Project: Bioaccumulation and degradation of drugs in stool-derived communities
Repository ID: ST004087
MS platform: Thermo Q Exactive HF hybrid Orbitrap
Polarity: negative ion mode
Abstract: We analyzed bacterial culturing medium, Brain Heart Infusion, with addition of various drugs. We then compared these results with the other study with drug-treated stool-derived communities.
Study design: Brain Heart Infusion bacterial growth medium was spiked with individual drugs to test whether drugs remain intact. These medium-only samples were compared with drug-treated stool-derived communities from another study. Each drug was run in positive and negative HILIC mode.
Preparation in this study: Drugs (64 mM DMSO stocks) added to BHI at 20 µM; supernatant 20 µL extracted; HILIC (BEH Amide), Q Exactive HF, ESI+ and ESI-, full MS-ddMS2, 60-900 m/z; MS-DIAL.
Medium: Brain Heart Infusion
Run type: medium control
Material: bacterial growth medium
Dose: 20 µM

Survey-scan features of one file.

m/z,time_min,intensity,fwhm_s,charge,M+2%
132.867,0.81,2.1e5,15,-,-
354.082,0.81,2.0e5,5,-,-
439.257,0.81,1.9e5,7,-,-
345.135,0.81,1.8e5,5,-,-
240.088,0.81,1.7e5,7,-,-
80.964,0.81,1.6e5,2,-,-
285.182,0.81,1.6e5,5,-,-
416.209,0.81,1.3e5,2,-,-
292.114,0.81,1.3e5,3,-,-
376.156,0.82,1.0e6,3,1,-
151.006,0.82,8.4e5,5,-,-
329.013,0.82,8.1e5,4,-,-
295.110,0.82,7.1e5,3,-,-
255.135,0.82,6.2e5,5,-,-
362.141,0.82,4.7e5,3,-,-
184.080,0.82,4.7e5,4,-,-
357.167,0.82,4.5e5,8,-,-
189.040,0.82,4.5e5,5,-,-
197.056,0.82,4.4e5,3,-,-
420.182,0.82,3.1e5,3,-,-
183.780,0.82,2.9e5,3,-,-
169.017,0.82,2.9e5,4,-,-
281.115,0.82,2.3e5,5,-,-
154.050,0.82,2.2e5,8,-,-
316.119,0.82,2.0e5,6,-,-
272.114,0.82,1.9e5,5,-,-
187.061,0.82,1.8e5,5,-,-
218.997,0.82,1.4e5,7,-,-
207.008,0.82,1.3e5,22,-,-
216.088,0.82,1.4e6,7,1,-
243.135,0.82,8.2e5,5,-,-
331.156,0.82,7.6e5,3,1,-
251.070,0.82,6.1e5,6,-,-
227.089,0.82,3.4e5,5,-,-
269.151,0.82,3.3e5,7,-,-
266.115,0.82,2.7e5,4,-,-
509.210,0.82,2.7e5,3,-,-
182.387,0.82,2.5e5,3,-,-
394.199,0.82,2.4e5,4,-,-
196.097,0.82,2.3e5,7,-,-
372.183,0.82,2.3e5,4,-,-
212.093,0.82,2.3e5,6,-,-
263.035,0.82,2.1e5,5,-,-
453.272,0.82,1.7e5,5,-,-
94.029,0.82,1.6e5,5,-,-
189.022,0.82,1.6e5,3,-,-
208.010,0.82,1.5e5,5,-,-
315.156,0.82,1.5e5,10,-,-
249.019,0.82,1.3e5,5,-,-
285.146,0.82,1.2e5,12,-,-
115.039,0.83,1.3e6,5,-,-
301.141,0.83,1.2e6,5,1,-
480.172,0.83,1.0e6,4,1,-
257.078,0.83,3.4e5,5,-,-
232.028,0.83,2.8e5,4,-,-
325.141,0.83,2.7e5,5,-,-
157.050,0.83,2.3e5,3,-,-
226.018,0.83,2.0e5,10,-,-
228.088,0.83,1.9e5,7,-,-
179.038,0.83,1.9e5,4,-,-
305.151,0.83,1.5e5,3,-,-
175.002,0.83,1.4e5,7,-,-
79.956,0.83,1.3e5,7,-,-
152.071,0.83,1.3e5,6,-,-
391.024,0.83,1.3e5,5,-,-
217.016,0.83,1.3e5,4,-,-
374.144,0.84,7.7e5,5,1,-
194.045,0.84,4.5e5,5,-,-
328.156,0.84,4.0e5,4,-,-
248.060,0.84,3.8e5,5,-,-
410.210,0.84,3.7e5,3,-,-
256.950,0.84,3.3e5,4,-,-
303.099,0.84,2.8e5,7,-,-
315.922,0.84,2.0e5,3,-,-
72.774,0.84,1.6e5,3,-,-
72.775,0.84,1.6e5,4,-,-
133.013,0.84,1.5e5,9,-,-
241.041,0.84,1.5e5,6,-,-
229.119,0.84,1.3e6,10,1,-
342.204,0.84,1.1e6,7,1,-
283.130,0.84,7.0e5,12,1,-
425.209,0.84,4.9e5,6,-,-
389.052,0.84,4.6e5,8,-,-
112.016,0.84,4.6e5,4,-,-
200.056,0.84,4.3e5,3,-,-
424.225,0.84,3.3e5,3,-,-
148.043,0.84,2.4e5,11,-,-
413.209,0.84,2.0e5,4,-,-
230.067,0.84,1.7e5,5,-,-
172.991,0.84,1.7e5,4,-,-
215.054,0.84,1.4e5,4,-,-
244.138,0.84,1.4e5,2,-,-
154.014,0.84,1.3e5,3,-,-
286.177,0.84,1.2e5,6,-,-
425.173,0.85,9.3e5,3,1,-
231.077,0.85,8.3e5,6,1,-
332.059,0.85,7.7e5,5,-,-
254.067,0.85,6.3e5,3,-,-
257.067,0.85,4.7e5,9,-,-
173.062,0.85,4.3e5,5,-,-
246.991,0.85,2.9e5,4,-,-
290.107,0.85,2.7e5,5,-,-
326.123,0.85,2.3e5,5,-,-
456.195,0.85,2.3e5,2,-,-
444.156,0.85,2.2e5,2,-,-
237.979,0.85,2.1e5,4,-,-
217.065,0.85,1.8e5,5,-,-
397.119,0.85,1.5e5,3,-,-
154.087,0.85,1.5e5,5,-,-
297.109,0.85,1.5e5,7,-,-
229.937,0.85,1.3e5,10,-,-
134.046,0.86,7.7e5,6,-,-
194.996,0.86,6.0e5,7,-,-
262.096,0.86,3.9e5,6,-,-
102.019,0.86,2.6e5,5,-,-
247.109,0.86,2.4e5,4,-,-
601.159,0.86,2.2e5,4,-,-
487.144,0.86,2.0e5,2,-,-
304.048,0.86,2.0e5,6,-,-
359.078,0.86,1.8e5,4,-,-
412.082,0.86,1.6e5,2,-,-
155.001,0.86,1.5e5,5,-,-
224.999,0.86,1.4e5,7,-,-
334.056,0.86,2.9e5,5,-,-
279.057,0.86,2.9e5,6,-,-
432.145,0.86,2.6e5,3,-,-
149.024,0.86,2.5e5,6,-,-
361.096,0.86,2.0e5,5,-,-
467.081,0.86,1.8e5,3,-,-
391.184,0.86,1.4e5,6,-,-
188.073,0.86,1.3e5,4,-,-
183.030,0.86,1.3e5,4,-,-
325.120,0.87,1.1e6,7,-,-
277.060,0.87,9.0e5,6,-,-
215.067,0.87,3.3e5,3,-,-
168.066,0.87,2.4e5,9,-,-
237.088,0.87,2.2e5,3,-,-
447.192,0.87,2.0e5,3,-,-
173.926,0.87,1.9e5,5,-,-
89.004,0.87,1.6e5,5,-,-
321.110,0.87,1.4e5,5,-,-
166.982,0.87,1.3e5,7,-,-
272.125,0.88,7.9e5,5,1,-
296.082,0.88,4.4e5,5,-,-
243.081,0.88,3.1e5,3,-,-
288.109,0.88,3.1e5,8,-,-
239.997,0.88,2.0e5,5,-,-
199.072,0.88,1.6e5,12,-,-
364.165,0.88,1.3e5,6,-,-
272.104,0.89,1.1e6,6,-,-
538.209,0.89,6.1e5,3,1,-
182.045,0.89,5.9e5,9,-,-
304.079,0.89,2.7e5,6,-,-
567.247,0.89,2.3e5,2,-,-
135.011,0.89,2.1e5,8,-,-
432.181,0.89,1.6e5,5,-,-
303.131,0.89,1.3e5,6,-,-
468.247,0.89,1.1e6,5,1,-
341.044,0.89,8.3e5,4,1,-
114.019,0.89,6.5e5,6,-,-
276.113,0.89,4.9e5,8,-,-
75.008,0.89,3.3e5,6,-,-
261.107,0.89,1.9e5,5,-,-
105.016,0.89,1.7e5,3,-,-
318.110,0.90,9.8e5,6,1,-
127.039,0.90,3.0e5,5,-,-
143.045,0.90,2.2e5,8,-,-
79.956,0.90,2.0e5,5,-,-
154.033,0.90,1.4e5,6,-,-
169.061,0.91,1.2e6,5,-,-
286.141,0.91,1.1e6,6,-,-
219.077,0.91,1.0e6,5,-,-
355.076,0.91,5.3e5,4,-,-
253.083,0.91,4.0e5,5,-,-
273.108,0.91,1.8e5,7,-,-
169.014,0.91,1.8e5,3,-,-
386.194,0.91,1.7e5,6,-,-
354.129,0.91,1.5e5,3,-,-
349.112,0.91,1.5e5,3,-,-
321.018,0.91,1.3e5,7,-,-
260.104,0.91,1.4e6,5,-,-
143.034,0.91,8.5e5,5,-,-
483.212,0.91,7.7e5,3,1,-
514.231,0.91,5.4e5,4,-,-
129.019,0.91,3.7e5,8,-,-
204.087,0.91,3.3e5,3,-,-
181.061,0.91,2.3e5,3,-,-
145.030,0.91,2.0e5,3,-,-
99.044,0.91,2.0e5,4,-,-
219.068,0.91,1.8e5,3,-,-
242.093,0.91,1.7e5,5,-,-
206.013,0.91,1.6e5,5,-,-
386.121,0.91,1.3e5,2,-,-
482.262,0.92,1.0e6,5,1,-
263.104,0.92,6.9e5,8,1,-
60.280,0.92,5.9e5,5,-,-
60.279,0.92,5.6e5,5,-,-
159.029,0.92,5.0e5,11,-,-
207.050,0.92,4.5e5,5,-,-
248.078,0.92,4.3e5,5,-,-
